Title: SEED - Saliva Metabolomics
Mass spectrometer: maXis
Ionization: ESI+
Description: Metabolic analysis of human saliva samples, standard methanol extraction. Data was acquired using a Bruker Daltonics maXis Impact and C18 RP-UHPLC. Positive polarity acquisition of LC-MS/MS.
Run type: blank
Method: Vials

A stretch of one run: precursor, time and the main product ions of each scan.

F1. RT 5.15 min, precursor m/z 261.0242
strong (>30%): 131.0020 149.0132
medium (5-30%): 166.9779 167.0218 184.9885
weak (<5%): 100.9923 112.9915 132.0089 168.9762 223.0484

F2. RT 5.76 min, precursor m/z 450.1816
strong (>30%): 133.0652 319.1192 409.1746
medium (5-30%): 80.9477 105.0704 134.0692 275.0925 320.1194 338.9842 410.1826

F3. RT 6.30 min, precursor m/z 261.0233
strong (>30%): 131.0024 149.0132
medium (5-30%): 98.9754 166.9781 167.0248 168.9772
weak (<5%): 100.9897 223.0505

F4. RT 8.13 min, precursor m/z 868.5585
strong (>30%): 146.9816 627.5361 751.5237 810.6002 811.5994
medium (5-30%): 184.0730 208.0008 752.5230 812.6077 868.5574

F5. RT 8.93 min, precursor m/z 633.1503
strong (>30%): 633.1487
medium (5-30%): 357.0670
weak (<5%): 225.0605 287.0096 301.0591 355.0707 356.0717 358.0683 359.0646 361.0256

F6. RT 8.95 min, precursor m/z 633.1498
strong (>30%): 633.1492
medium (5-30%): 357.0744
weak (<5%): 223.0630 255.1246

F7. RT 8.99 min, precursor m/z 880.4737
strong (>30%): 305.9812 880.4748
medium (5-30%): 146.9831 184.0740 303.9867 306.9808 307.9860 780.5487 810.5961 811.6068

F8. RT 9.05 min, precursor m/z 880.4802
strong (>30%): 305.9813 880.4700
medium (5-30%): 146.9821 184.0742 303.9856 306.9808 810.5953
weak (<5%): 283.0156 811.6060 878.6968

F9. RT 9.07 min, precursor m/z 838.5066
strong (>30%): 146.9813 184.0738 721.4764 780.5516 781.5551
medium (5-30%): 207.9986 597.4878 653.5473 722.4820 782.5649

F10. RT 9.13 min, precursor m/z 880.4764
strong (>30%): 305.9816 880.4748
medium (5-30%): 184.0758 283.0190 306.9837 307.9856 810.5943
weak (<5%): 146.9818 303.9868 811.6069

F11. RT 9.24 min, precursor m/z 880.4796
strong (>30%): 305.9814 880.4754
medium (5-30%): 184.0746 283.0196 306.9809 504.3456 810.5946 811.6014
weak (<5%): 146.9838 303.9859

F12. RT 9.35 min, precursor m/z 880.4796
strong (>30%): 305.9809 880.4742
medium (5-30%): 184.0741 283.0182 306.9831 307.9809 627.5306 751.5200 810.5991 811.5986

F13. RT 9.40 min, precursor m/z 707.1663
strong (>30%): 707.1677
medium (5-30%): 184.0740 357.0687
weak (<5%): 223.0648 225.0387 299.0632 301.0620 355.0727 356.0730 361.0304

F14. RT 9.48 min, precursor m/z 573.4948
strong (>30%): 573.4955

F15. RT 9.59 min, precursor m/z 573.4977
strong (>30%): 573.4978
medium (5-30%): 571.4657
weak (<5%): 133.1023 197.0819 571.3632

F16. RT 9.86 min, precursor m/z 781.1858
strong (>30%): 184.0740 781.1878
medium (5-30%): 146.9822 185.0772 597.4863 721.4811
weak (<5%): 575.5032 598.4904 722.4819 723.4902

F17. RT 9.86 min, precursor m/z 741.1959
strong (>30%): 184.0742 281.0519 299.0621 605.5505
medium (5-30%): 282.2785 308.2924 310.3107 355.0703 359.0274 415.0367

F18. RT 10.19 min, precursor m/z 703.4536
strong (>30%): 703.4536
medium (5-30%): 184.0758 198.8626 355.0695 700.4131
weak (<5%): 206.8973 208.8896 701.5704

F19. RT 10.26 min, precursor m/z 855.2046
strong (>30%): 855.2045
medium (5-30%): 299.0636 355.0705 356.0713 357.0684 359.0284 371.0992
weak (<5%): 223.0643 285.0114 372.1003

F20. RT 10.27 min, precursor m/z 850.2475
strong (>30%): 355.0705 356.0696 371.1014
medium (5-30%): 223.0645 281.0507 285.0092 299.0617 357.0674 359.0301 429.0884

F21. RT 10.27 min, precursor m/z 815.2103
strong (>30%): 149.0464 184.0743 221.0865 239.0949 299.0628 355.0722 356.0736
medium (5-30%): 281.0520 359.0262 415.0352

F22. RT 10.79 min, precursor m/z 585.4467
strong (>30%): 585.4502
medium (5-30%): 80.9485 82.9449 153.0523 190.8992 197.0828 198.8637 256.8224 529.3784

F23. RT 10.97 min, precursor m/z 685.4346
strong (>30%): 685.4346
weak (<5%): 80.9468

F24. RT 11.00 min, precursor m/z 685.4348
strong (>30%): 685.4343

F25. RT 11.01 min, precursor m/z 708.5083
strong (>30%): 495.2659 551.3284 552.3295 607.3907 608.3932 663.4539 664.4559
medium (5-30%): 496.2708 609.3933 665.4620

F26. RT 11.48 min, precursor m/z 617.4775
strong (>30%): 559.5163 560.5225
medium (5-30%): 540.0134 561.5271
weak (<5%): 216.9203 393.9708 455.9901 477.9822 615.3273 615.5808

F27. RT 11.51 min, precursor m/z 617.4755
strong (>30%): 559.5183 560.5209
medium (5-30%): 237.1093 331.9514 413.9770 475.9889 477.9844 540.0058 561.5215 615.5783

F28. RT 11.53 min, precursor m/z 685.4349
strong (>30%): 685.4351
medium (5-30%): 559.5071 683.4333 683.6340
weak (<5%): 179.0632

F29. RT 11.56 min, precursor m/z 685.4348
strong (>30%): 685.4360
medium (5-30%): 123.0425 137.0561 198.8637 559.5131 683.6218
weak (<5%): 541.4966
